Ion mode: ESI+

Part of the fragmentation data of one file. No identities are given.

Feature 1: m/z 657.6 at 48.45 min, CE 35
643.7 = 100;
597.3 = 71;
639.5 = 70;
647.8 = 58;
657.7 = 56;
646.4 = 53;
582.9 = 47;
584.9 = 45;
640.5 = 43;
583.8 = 42;
638.9 = 39;
614.5 = 38;
615.6 = 37;
642.5 = 36;
641.6 = 34;
637.6 = 33;
648.8 = 29;
603.9 = 29;
653.4 = 28;
616.3 = 27;
598.9 = 26;
593.4 = 24;
601.5 = 24;
645.0 = 23;
656.1 = 23;
548.7 = 22;
572.9 = 22;
592.7 = 21;
594.1 = 21;
585.8 = 20;
613.4 = 19;
511.0 = 19;
599.9 = 18;
579.0 = 16;
651.9 = 16;
649.7 = 16

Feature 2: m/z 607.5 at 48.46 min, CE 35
589.3 = 100;
477.1 = 87;
598.6 = 86;
565.0 = 86;
563.9 = 81;
591.6 = 74;
595.1 = 71;
590.7 = 70;
597.6 = 68;
524.9 = 65;
563.1 = 63;
544.8 = 61;
537.9 = 57;
607.8 = 52;
565.8 = 47;
411.6 = 47;
588.4 = 46;
543.3 = 46;
595.8 = 44;
541.9 = 43;
596.6 = 43;
535.9 = 37;
532.9 = 34;
601.9 = 34;
546.7 = 33;
533.6 = 32;
567.3 = 26;
579.9 = 24;
587.1 = 24;
544.1 = 23;
478.1 = 23;
552.9 = 22;
527.7 = 22;
529.2 = 22;
581.4 = 22;
548.9 = 21

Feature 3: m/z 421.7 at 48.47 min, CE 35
332.0 = 100;
411.8 = 98;
376.9 = 95;
330.8 = 82;
379.0 = 75;
349.9 = 60;
412.7 = 56;
377.9 = 55;
410.8 = 54;
413.6 = 52;
403.1 = 51;
394.8 = 49;
404.2 = 48;
410.0 = 48;
395.8 = 45;
419.1 = 44;
348.8 = 44;
415.0 = 42;
356.6 = 41;
396.8 = 39;
393.0 = 37;
421.7 = 36;
394.1 = 33;
348.0 = 32;
363.9 = 31;
417.0 = 31;
380.9 = 31;
379.8 = 30;
316.8 = 30;
365.6 = 27;
362.1 = 25;
409.0 = 25;
416.0 = 24;
366.3 = 23;
338.5 = 22;
362.8 = 22

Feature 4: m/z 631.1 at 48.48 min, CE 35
575.5 = 100;
460.5 = 60;
345.3 = 59;
555.2 = 53;
353.2 = 49;
613.0 = 44;
537.1 = 36;
502.4 = 32;
440.2 = 27;
240.1 = 19;
325.1 = 18;
274.2 = 16;
422.3 = 12;
557.5 = 11;
371.2 = 8;
621.9 = 8;
619.1 = 7;
258.1 = 7;
558.4 = 6;
616.9 = 4;
412.1 = 3;
614.9 = 3;
538.3 = 3;
493.4 = 3;
316.2 = 3;
223.0 = 2;
175.0 = 2;
429.3 = 2;
222.2 = 2;
567.1 = 2;
241.0 = 2;
566.1 = 2;
423.3 = 2;
571.6 = 2;
298.1 = 2;
586.5 = 2

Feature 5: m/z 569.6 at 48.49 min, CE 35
569.3 = 100;
494.7 = 78;
560.4 = 47;
557.3 = 33;
551.0 = 30;
478.9 = 25;
524.8 = 24;
558.3 = 24;
559.5 = 21;
525.8 = 19;
553.2 = 19;
505.2 = 17;
526.9 = 16;
498.0 = 15;
496.9 = 14;
555.0 = 14;
554.1 = 13;
543.8 = 12;
512.3 = 12;
510.5 = 11;
480.9 = 11;
540.8 = 11;
458.0 = 10;
502.2 = 10;
542.7 = 10;
479.6 = 9;
551.9 = 9;
490.8 = 9;
509.6 = 9;
495.8 = 8;
561.5 = 8;
508.7 = 8;
507.9 = 8;
542.0 = 8;
434.9 = 7;
492.4 = 7

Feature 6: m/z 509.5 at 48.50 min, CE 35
500.0 = 100;
492.1 = 69;
436.8 = 62;
481.9 = 62;
451.1 = 60;
464.7 = 59;
491.1 = 57;
500.9 = 55;
493.8 = 55;
449.8 = 54;
498.1 = 46;
466.6 = 41;
435.8 = 40;
434.9 = 36;
497.1 = 34;
504.1 = 34;
496.0 = 33;
507.9 = 32;
437.7 = 32;
468.1 = 31;
499.0 = 31;
420.0 = 30;
419.1 = 30;
452.6 = 29;
509.8 = 28;
465.7 = 28;
395.8 = 27;
453.7 = 27;
469.2 = 27;
470.0 = 24;
440.1 = 23;
448.7 = 22;
329.3 = 22;
438.9 = 21;
363.9 = 21;
482.8 = 19

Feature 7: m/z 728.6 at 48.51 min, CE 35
288.2 = 100;
711.6 = 13;
637.7 = 11;
710.6 = 10;
653.8 = 7;
710.0 = 6;
716.0 = 4;
271.3 = 4;
441.3 = 4;
499.4 = 4;
668.1 = 4;
656.8 = 3;
554.3 = 3;
719.3 = 3;
713.1 = 3;
716.8 = 3;
669.5 = 3;
655.7 = 2;
646.6 = 2;
707.9 = 2;
386.4 = 2;
666.8 = 2;
639.8 = 2;
649.0 = 2;
642.9 = 2;
654.8 = 2;
715.0 = 2;
328.2 = 2;
676.2 = 2;
403.4 = 2;
526.3 = 2;
683.9 = 2;
536.1 = 1;
253.2 = 1;
708.6 = 1;
455.3 = 1

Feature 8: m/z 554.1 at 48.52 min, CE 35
545.0 = 100;
544.4 = 59;
535.5 = 21;
496.5 = 18;
438.6 = 18;
536.4 = 16;
495.7 = 14;
509.6 = 14;
479.7 = 10;
510.7 = 10;
489.2 = 9;
538.7 = 9;
497.5 = 8;
487.8 = 8;
486.8 = 8;
480.7 = 8;
528.6 = 7;
481.7 = 7;
537.3 = 6;
512.1 = 6;
527.4 = 6;
484.2 = 5;
553.9 = 5;
489.9 = 5;
482.8 = 5;
549.7 = 5;
494.2 = 5;
413.3 = 5;
541.9 = 5;
499.1 = 5;
547.8 = 4;
542.7 = 4;
545.9 = 4;
427.1 = 4;
471.5 = 4;
526.3 = 4

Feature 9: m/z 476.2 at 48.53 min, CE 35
466.9 = 100;
458.4 = 41;
460.4 = 39;
475.9 = 35;
465.6 = 30;
431.7 = 28;
456.9 = 27;
370.3 = 27;
434.8 = 26;
448.0 = 24;
464.8 = 23;
463.7 = 22;
432.8 = 22;
417.7 = 21;
468.0 = 18;
450.8 = 17;
402.9 = 16;
420.8 = 16;
449.5 = 15;
356.9 = 15;
459.5 = 14;
403.9 = 14;
433.5 = 14;
468.8 = 14;
405.2 = 13;
461.4 = 12;
462.8 = 11;
412.0 = 11;
419.8 = 11;
394.7 = 11;
410.0 = 11;
454.9 = 11;
457.7 = 10;
388.4 = 10;
402.0 = 9;
413.1 = 9

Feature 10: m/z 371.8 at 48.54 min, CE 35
365.5 = 100;
353.1 = 99;
326.9 = 85;
354.0 = 74;
368.5 = 71;
347.9 = 68;
328.0 = 59;
366.5 = 59;
359.6 = 59;
371.8 = 58;
361.8 = 55;
362.7 = 50;
344.7 = 49;
244.9 = 48;
345.8 = 43;
343.0 = 43;
244.1 = 42;
346.9 = 39;
363.5 = 38;
330.0 = 36;
308.0 = 35;
360.2 = 34;
351.8 = 33;
283.9 = 31;
343.9 = 30;
314.9 = 29;
348.8 = 28;
316.0 = 27;
261.8 = 27;
336.2 = 26;
357.3 = 26;
333.9 = 25;
367.5 = 25;
300.0 = 25;
297.1 = 25;
311.0 = 24

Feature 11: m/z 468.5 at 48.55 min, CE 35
377.8 = 100;
408.8 = 43;
363.9 = 20;
395.5 = 17;
423.9 = 17;
453.0 = 16;
459.6 = 16;
458.4 = 15;
394.8 = 12;
450.1 = 12;
425.0 = 10;
410.0 = 10;
450.9 = 10;
393.7 = 9;
332.9 = 9;
411.3 = 8;
442.6 = 7;
426.7 = 7;
456.2 = 7;
425.9 = 7;
378.9 = 7;
461.7 = 6;
457.2 = 6;
468.8 = 6;
444.7 = 6;
441.7 = 6;
403.9 = 6;
452.0 = 5;
439.8 = 5;
379.9 = 5;
422.7 = 5;
443.7 = 4;
462.9 = 4;
440.9 = 4;
454.1 = 4;
402.7 = 4

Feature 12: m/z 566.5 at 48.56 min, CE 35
548.4 = 100;
508.9 = 64;
549.4 = 52;
554.2 = 41;
435.6 = 41;
556.8 = 39;
473.8 = 34;
540.8 = 31;
521.6 = 29;
476.0 = 27;
555.3 = 27;
550.5 = 25;
547.6 = 24;
522.8 = 22;
558.3 = 21;
493.1 = 21;
451.1 = 20;
492.0 = 19;
495.0 = 18;
507.9 = 18;
501.6 = 18;
436.8 = 17;
458.0 = 17;
509.5 = 16;
409.0 = 16;
523.9 = 15;
557.6 = 14;
491.1 = 14;
560.2 = 14;
475.3 = 13;
499.6 = 13;
438.9 = 13;
480.1 = 13;
422.9 = 13;
476.9 = 12;
494.1 = 12

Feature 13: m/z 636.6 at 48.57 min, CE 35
626.8 = 100;
620.5 = 85;
624.4 = 79;
622.1 = 67;
623.5 = 66;
618.8 = 64;
627.8 = 59;
593.0 = 57;
609.3 = 56;
564.7 = 55;
566.3 = 54;
625.2 = 53;
618.0 = 53;
562.6 = 51;
568.1 = 46;
619.4 = 45;
610.8 = 43;
592.1 = 42;
579.8 = 42;
580.9 = 42;
509.2 = 39;
567.0 = 35;
636.4 = 35;
576.7 = 34;
573.6 = 34;
496.1 = 34;
570.2 = 33;
563.8 = 32;
628.6 = 32;
593.7 = 28;
546.7 = 27;
521.1 = 26;
559.4 = 25;
548.9 = 23;
560.6 = 23;
507.8 = 23

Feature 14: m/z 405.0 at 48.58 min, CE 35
360.8 = 100;
378.6 = 67;
395.7 = 66;
396.5 = 57;
394.9 = 56;
387.0 = 54;
347.4 = 50;
397.8 = 48;
361.9 = 47;
379.5 = 47;
386.2 = 47;
393.1 = 46;
377.7 = 41;
402.5 = 41;
380.6 = 40;
390.1 = 37;
362.9 = 30;
353.6 = 29;
333.7 = 26;
335.8 = 25;
390.9 = 24;
399.6 = 24;
389.1 = 24;
376.5 = 24;
385.1 = 24;
327.6 = 23;
348.4 = 22;
359.6 = 22;
350.5 = 22;
330.9 = 21;
312.4 = 21;
349.4 = 21;
290.2 = 21;
345.2 = 20;
337.0 = 20;
331.8 = 19

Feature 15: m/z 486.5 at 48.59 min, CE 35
477.5 = 100;
411.7 = 74;
476.5 = 64;
468.2 = 53;
395.9 = 48;
470.7 = 45;
469.2 = 37;
459.8 = 35;
442.0 = 31;
442.9 = 30;
412.9 = 29;
460.8 = 23;
471.6 = 23;
425.7 = 23;
472.6 = 21;
486.9 = 20;
428.1 = 20;
443.9 = 19;
457.7 = 19;
474.7 = 19;
466.6 = 18;
423.7 = 17;
444.9 = 17;
284.0 = 17;
429.1 = 16;
417.1 = 14;
454.9 = 14;
478.3 = 13;
459.0 = 13;
417.9 = 13;
427.0 = 13;
397.1 = 12;
312.0 = 12;
410.0 = 11;
413.7 = 11;
462.1 = 11

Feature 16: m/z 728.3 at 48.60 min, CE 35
288.2 = 100;
637.8 = 38;
711.2 = 32;
653.8 = 25;
709.9 = 22;
714.3 = 15;
712.6 = 13;
718.7 = 13;
655.8 = 8;
668.9 = 7;
654.9 = 7;
639.5 = 7;
716.5 = 7;
441.3 = 6;
271.2 = 6;
658.1 = 5;
683.7 = 5;
663.9 = 5;
728.6 = 5;
656.7 = 5;
717.2 = 5;
701.6 = 4;
623.8 = 4;
667.7 = 4;
685.1 = 4;
661.3 = 4;
713.4 = 4;
618.7 = 4;
554.4 = 4;
658.8 = 4;
593.9 = 4;
660.4 = 3;
666.0 = 3;
715.6 = 3;
635.8 = 3;
386.3 = 3

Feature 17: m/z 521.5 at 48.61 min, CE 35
512.1 = 100;
503.0 = 66;
462.8 = 61;
476.8 = 52;
494.7 = 48;
480.0 = 46;
477.8 = 43;
504.0 = 42;
461.0 = 40;
513.0 = 38;
506.6 = 38;
511.1 = 36;
505.6 = 35;
452.0 = 34;
464.9 = 34;
448.7 = 29;
501.8 = 28;
507.9 = 28;
517.4 = 28;
497.6 = 27;
495.6 = 26;
494.0 = 26;
447.9 = 25;
449.8 = 25;
462.2 = 25;
481.0 = 25;
514.8 = 25;
509.7 = 23;
406.5 = 20;
432.4 = 20;
430.9 = 19;
457.1 = 19;
466.0 = 19;
457.9 = 19;
476.0 = 19;
453.7 = 19

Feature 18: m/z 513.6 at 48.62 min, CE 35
497.5 = 100;
503.6 = 80;
495.4 = 74;
505.4 = 71;
498.6 = 62;
439.9 = 59;
504.5 = 57;
502.5 = 57;
501.1 = 55;
468.9 = 52;
494.8 = 46;
469.9 = 45;
499.4 = 43;
485.7 = 42;
484.9 = 42;
472.7 = 38;
513.7 = 35;
421.0 = 31;
438.9 = 30;
422.8 = 29;
487.6 = 28;
471.0 = 28;
454.1 = 27;
450.2 = 26;
471.8 = 26;
455.9 = 25;
476.9 = 24;
510.9 = 24;
486.6 = 24;
443.7 = 24;
448.9 = 23;
440.8 = 23;
506.5 = 22;
496.3 = 22;
507.4 = 22;
478.3 = 22

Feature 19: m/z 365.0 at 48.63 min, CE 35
213.1 = 100;
288.3 = 61;
364.7 = 55;
321.0 = 54;
185.1 = 48;
347.3 = 36;
350.7 = 21;
321.9 = 21;
304.9 = 21;
292.5 = 17;
362.2 = 16;
346.4 = 15;
320.1 = 14;
361.1 = 14;
306.1 = 13;
352.7 = 12;
348.4 = 12;
338.6 = 12;
355.2 = 12;
337.7 = 12;
359.0 = 11;
337.0 = 11;
308.1 = 11;
277.9 = 11;
356.1 = 11;
307.3 = 10;
319.4 = 10;
345.6 = 10;
357.0 = 10;
341.1 = 10;
275.1 = 10;
309.1 = 9;
281.4 = 9;
295.0 = 8;
248.2 = 8;
293.6 = 8

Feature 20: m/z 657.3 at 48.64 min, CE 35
645.2 = 100;
641.7 = 88;
647.9 = 86;
649.6 = 78;
642.9 = 76;
584.4 = 71;
614.1 = 67;
596.0 = 61;
639.4 = 60;
593.9 = 49;
612.9 = 48;
583.2 = 45;
585.9 = 43;
615.7 = 40;
600.0 = 38;
537.0 = 36;
591.9 = 33;
597.4 = 33;
571.0 = 33;
577.6 = 31;
638.5 = 30;
566.8 = 30;
630.6 = 26;
460.4 = 26;
547.4 = 24;
598.3 = 24;
601.2 = 24;
590.4 = 23;
588.3 = 23;
594.8 = 21;
604.6 = 21;
654.3 = 21;
602.2 = 21;
643.7 = 20;
603.1 = 20;
580.8 = 20

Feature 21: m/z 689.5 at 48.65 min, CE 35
460.4 = 100;
679.9 = 70;
674.9 = 69;
614.5 = 52;
675.7 = 48;
670.7 = 40;
671.5 = 39;
676.6 = 38;
624.9 = 28;
616.8 = 27;
617.8 = 23;
689.3 = 22;
345.4 = 21;
669.2 = 20;
673.8 = 20;
622.3 = 19;
598.7 = 18;
612.3 = 18;
627.5 = 18;
632.8 = 17;
633.7 = 17;
560.5 = 16;
631.8 = 16;
677.6 = 15;
678.6 = 15;
637.9 = 13;
610.1 = 13;
621.2 = 13;
680.9 = 13;
645.7 = 12;
644.2 = 12;
461.5 = 12;
623.7 = 12;
631.0 = 12;
615.8 = 11;
647.2 = 11

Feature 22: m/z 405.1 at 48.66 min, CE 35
395.9 = 100;
404.9 = 71;
378.6 = 68;
361.0 = 65;
394.7 = 62;
379.7 = 53;
387.0 = 48;
380.8 = 48;
399.6 = 47;
392.7 = 34;
315.9 = 34;
397.8 = 33;
396.9 = 29;
331.8 = 29;
362.8 = 27;
289.2 = 26;
349.0 = 25;
362.0 = 24;
333.7 = 23;
402.5 = 23;
347.0 = 23;
332.8 = 23;
349.6 = 23;
376.4 = 23;
353.6 = 22;
364.0 = 22;
393.6 = 21;
401.7 = 21;
314.9 = 20;
345.0 = 19;
350.5 = 19;
388.3 = 18;
336.1 = 18;
261.3 = 17;
377.4 = 17;
337.7 = 16

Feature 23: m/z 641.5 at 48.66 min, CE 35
632.2 = 100;
622.7 = 68;
569.7 = 58;
623.7 = 58;
567.7 = 54;
597.9 = 48;
627.8 = 45;
596.9 = 45;
624.7 = 44;
633.1 = 42;
577.6 = 39;
615.4 = 36;
630.1 = 28;
629.4 = 28;
579.2 = 25;
585.8 = 25;
630.9 = 24;
290.1 = 23;
587.3 = 22;
551.7 = 22;
614.6 = 22;
566.7 = 22;
570.8 = 19;
600.9 = 18;
555.6 = 17;
576.3 = 17;
492.6 = 17;
565.5 = 17;
582.4 = 17;
568.7 = 16;
626.4 = 16;
599.5 = 15;
521.2 = 14;
584.6 = 14;
528.2 = 14;
583.2 = 13

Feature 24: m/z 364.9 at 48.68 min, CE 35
321.0 = 100;
319.8 = 63;
346.1 = 61;
355.5 = 56;
347.0 = 46;
307.2 = 41;
365.0 = 39;
338.8 = 34;
213.1 = 32;
288.2 = 31;
350.3 = 30;
291.2 = 25;
306.1 = 24;
277.1 = 24;
352.8 = 21;
304.1 = 20;
348.1 = 20;
349.1 = 20;
278.0 = 20;
336.9 = 20;
249.7 = 20;
185.1 = 19;
294.5 = 18;
337.9 = 18;
322.0 = 18;
251.0 = 17;
340.7 = 17;
339.9 = 16;
353.6 = 15;
323.1 = 15;
354.5 = 15;
293.0 = 14;
297.1 = 14;
281.0 = 14;
358.9 = 14;
343.9 = 14

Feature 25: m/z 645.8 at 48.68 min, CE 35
635.4 = 100;
632.2 = 94;
631.1 = 90;
571.6 = 88;
637.3 = 85;
628.2 = 76;
604.1 = 76;
586.2 = 54;
587.2 = 49;
626.0 = 44;
627.2 = 41;
580.1 = 41;
633.4 = 40;
645.8 = 38;
576.4 = 37;
619.7 = 36;
617.7 = 35;
605.0 = 30;
601.2 = 30;
563.9 = 30;
634.0 = 30;
641.3 = 28;
602.9 = 25;
601.8 = 24;
572.4 = 24;
575.4 = 24;
460.6 = 22;
561.3 = 21;
629.6 = 20;
578.3 = 19;
510.9 = 19;
573.4 = 19;
581.0 = 19;
634.6 = 19;
581.9 = 16;
600.2 = 16

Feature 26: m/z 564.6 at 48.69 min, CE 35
547.3 = 100;
555.1 = 15;
546.2 = 7;
520.1 = 4;
548.4 = 4;
490.8 = 3;
553.4 = 3;
545.0 = 3;
474.1 = 3;
549.3 = 3;
520.9 = 2;
503.2 = 2;
552.3 = 2;
521.9 = 2;
353.2 = 2;
556.1 = 2;
437.2 = 2;
499.9 = 2;
509.9 = 2;
492.0 = 2;
508.6 = 2;
550.2 = 2;
543.7 = 2;
493.1 = 2;
564.9 = 2;
502.0 = 2;
500.9 = 2;
538.6 = 2;
441.3 = 2;
522.8 = 2;
496.6 = 1;
537.8 = 1;
436.1 = 1;
265.1 = 1;
551.3 = 1;
498.6 = 1

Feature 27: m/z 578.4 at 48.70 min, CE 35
561.5 = 100;
569.0 = 78;
560.2 = 67;
566.8 = 63;
533.6 = 56;
567.8 = 54;
516.0 = 51;
534.4 = 48;
551.5 = 46;
535.7 = 43;
563.3 = 38;
488.1 = 37;
565.7 = 35;
557.9 = 35;
503.9 = 34;
518.8 = 32;
558.9 = 29;
578.2 = 29;
552.2 = 26;
570.0 = 26;
506.4 = 25;
491.4 = 25;
513.8 = 25;
564.4 = 25;
508.5 = 25;
449.8 = 25;
395.9 = 24;
521.6 = 23;
490.0 = 23;
522.8 = 21;
519.8 = 21;
469.0 = 19;
536.8 = 19;
554.7 = 19;
451.9 = 18;
512.4 = 18

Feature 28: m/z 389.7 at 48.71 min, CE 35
363.8 = 100;
318.0 = 87;
389.8 = 80;
380.7 = 78;
381.6 = 63;
345.8 = 57;
372.1 = 54;
345.0 = 51;
379.7 = 48;
383.7 = 39;
386.5 = 38;
377.6 = 36;
261.0 = 34;
333.6 = 34;
385.6 = 31;
378.6 = 30;
371.1 = 30;
375.6 = 28;
384.5 = 28;
364.8 = 27;
319.8 = 27;
278.6 = 27;
363.1 = 21;
316.0 = 21;
318.9 = 21;
373.2 = 20;
335.9 = 20;
331.2 = 19;
301.8 = 19;
366.8 = 19;
361.9 = 18;
360.9 = 17;
353.5 = 17;
317.0 = 17;
365.7 = 16;
247.0 = 16

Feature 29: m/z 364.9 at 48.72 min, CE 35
320.8 = 100;
346.4 = 59;
347.2 = 50;
320.0 = 48;
353.2 = 41;
213.0 = 39;
185.0 = 34;
364.6 = 32;
354.1 = 31;
344.0 = 28;
292.8 = 28;
338.9 = 26;
355.7 = 26;
318.4 = 25;
329.0 = 24;
304.8 = 23;
308.6 = 23;
306.2 = 22;
288.1 = 21;
322.6 = 20;
336.7 = 19;
246.7 = 19;
321.6 = 19;
355.1 = 18;
276.8 = 18;
359.9 = 17;
338.0 = 16;
281.3 = 16;
358.1 = 14;
291.1 = 14;
341.7 = 14;
307.0 = 14;
340.9 = 13;
301.2 = 12;
303.6 = 11;
275.0 = 11

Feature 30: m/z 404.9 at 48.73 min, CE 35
393.0 = 100;
378.8 = 88;
404.5 = 84;
396.0 = 75;
360.8 = 67;
395.0 = 53;
401.9 = 51;
397.2 = 48;
379.7 = 47;
387.1 = 42;
361.8 = 41;
377.4 = 41;
386.2 = 40;
359.8 = 37;
402.7 = 34;
390.8 = 33;
398.8 = 29;
336.0 = 27;
333.1 = 26;
397.9 = 25;
380.8 = 25;
363.7 = 24;
372.1 = 22;
381.8 = 21;
389.9 = 21;
331.9 = 21;
362.6 = 19;
384.5 = 19;
365.1 = 16;
350.0 = 16;
330.6 = 16;
337.0 = 15;
318.2 = 15;
315.9 = 15;
368.2 = 14;
366.7 = 14
